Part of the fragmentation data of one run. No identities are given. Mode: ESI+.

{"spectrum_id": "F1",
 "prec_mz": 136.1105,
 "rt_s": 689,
 "mz_array": [57.0870, 98.0793, 106.0622, 120.0762, 121.0454, 121.0872, 122.0825, 134.0677, 134.1138, 136.1119],
 "intensity_array": [5, 8, 11, 5, 6, 30, 9, 6, 6, 100]}

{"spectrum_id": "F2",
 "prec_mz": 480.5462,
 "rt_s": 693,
 "mz_array": [158.9993, 207.0599, 227.0168, 227.1996, 228.2886, 239.1474, 242.9891, 324.9001, 369.8727, 371.2484, 410.0408, 411.3196, 441.4100, 478.3535],
 "intensity_array": [81, 55, 97, 72, 72, 60, 56, 65, 54, 54, 51, 67, 100, 65]}

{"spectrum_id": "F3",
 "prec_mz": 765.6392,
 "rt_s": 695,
 "mz_array": [159.0471, 227.0678, 263.2557, 300.0623, 354.0057, 363.1117, 367.0808, 431.1287, 499.7214, 526.6846, 531.1028, 567.1752, 618.8721, 680.3640],
 "intensity_array": [13, 100, 6, 6, 6, 20, 8, 10, 6, 7, 7, 8, 6, 7]}

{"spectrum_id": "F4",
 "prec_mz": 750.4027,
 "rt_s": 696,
 "mz_array": [159.0518, 227.0685, 244.0693, 521.5073, 653.6463, 693.6910, 694.6973, 695.6988, 709.7402, 710.7440, 711.7417, 712.7430, 712.8426, 713.7474],
 "intensity_array": [4, 14, 4, 4, 5, 5, 4, 6, 100, 38, 53, 18, 4, 9]}

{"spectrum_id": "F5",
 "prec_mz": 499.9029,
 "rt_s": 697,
 "mz_array": [159.0433, 227.0666, 228.0692, 229.0727, 263.2586, 295.0859, 363.1058, 387.0612, 450.7387, 495.8260, 496.5748, 496.8210, 497.0718, 497.8195],
 "intensity_array": [28, 100, 15, 7, 10, 7, 24, 7, 6, 7, 7, 29, 6, 9]}

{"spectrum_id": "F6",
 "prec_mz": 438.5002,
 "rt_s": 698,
 "mz_array": [184.9800, 222.2639, 301.3708, 371.3539, 436.4666, 436.6787],
 "intensity_array": [78, 100, 83, 72, 98, 83]}

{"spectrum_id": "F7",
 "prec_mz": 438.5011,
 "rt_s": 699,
 "mz_array": [184.9855, 227.0622, 239.1557, 270.0927, 301.1533, 301.3295, 316.3340, 369.4459, 371.2657, 371.3447, 399.4145, 424.9602, 436.4834],
 "intensity_array": [74, 78, 60, 86, 60, 62, 74, 76, 69, 48, 67, 64, 100]}

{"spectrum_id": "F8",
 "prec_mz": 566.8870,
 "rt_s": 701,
 "mz_array": [159.0450, 160.0531, 217.0270, 227.0679, 274.2905, 295.0877, 363.1121, 431.1346, 432.1387, 499.1502, 506.8456, 543.0204, 564.9257, 566.8848],
 "intensity_array": [38, 10, 9, 100, 10, 26, 76, 57, 16, 11, 11, 11, 12, 11]}

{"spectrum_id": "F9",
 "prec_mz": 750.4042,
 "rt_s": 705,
 "mz_array": [693.6970, 694.7074, 695.7048, 709.7427, 710.7455, 711.7429, 712.7459, 713.7468],
 "intensity_array": [2, 2, 2, 100, 44, 43, 16, 3]}

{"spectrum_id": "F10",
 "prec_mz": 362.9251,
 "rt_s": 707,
 "mz_array": [91.0222, 91.0383, 159.0445, 161.0466, 226.8759, 226.9839, 227.0673, 229.0721, 252.1819, 287.3333, 293.2829, 354.3463, 361.3241, 361.3870],
 "intensity_array": [6, 5, 83, 4, 8, 5, 100, 4, 5, 6, 6, 5, 10, 5]}

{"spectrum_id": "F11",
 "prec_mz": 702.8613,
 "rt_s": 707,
 "mz_array": [147.1946, 159.0453, 227.0662, 289.2425, 345.3331, 363.1115, 401.4257, 431.1302, 499.1646, 500.1483, 567.1776, 619.8026, 635.1977, 699.9865],
 "intensity_array": [17, 62, 100, 19, 25, 39, 12, 89, 27, 12, 21, 14, 12, 13]}

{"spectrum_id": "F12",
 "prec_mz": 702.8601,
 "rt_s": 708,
 "mz_array": [159.0196, 159.0459, 227.0665, 228.0692, 303.3513, 345.3434, 361.3267, 363.1153, 431.1316, 433.1323, 494.8120, 499.1629, 567.1797, 568.1813],
 "intensity_array": [11, 37, 100, 27, 14, 19, 16, 52, 97, 17, 11, 18, 22, 14]}

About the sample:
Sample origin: Cyanobacteria
Mass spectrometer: maXis
Preparation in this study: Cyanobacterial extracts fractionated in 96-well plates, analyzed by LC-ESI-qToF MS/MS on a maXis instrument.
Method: LC-ESI-qToF MS/MS, maXis
Project: Cyanobacteria
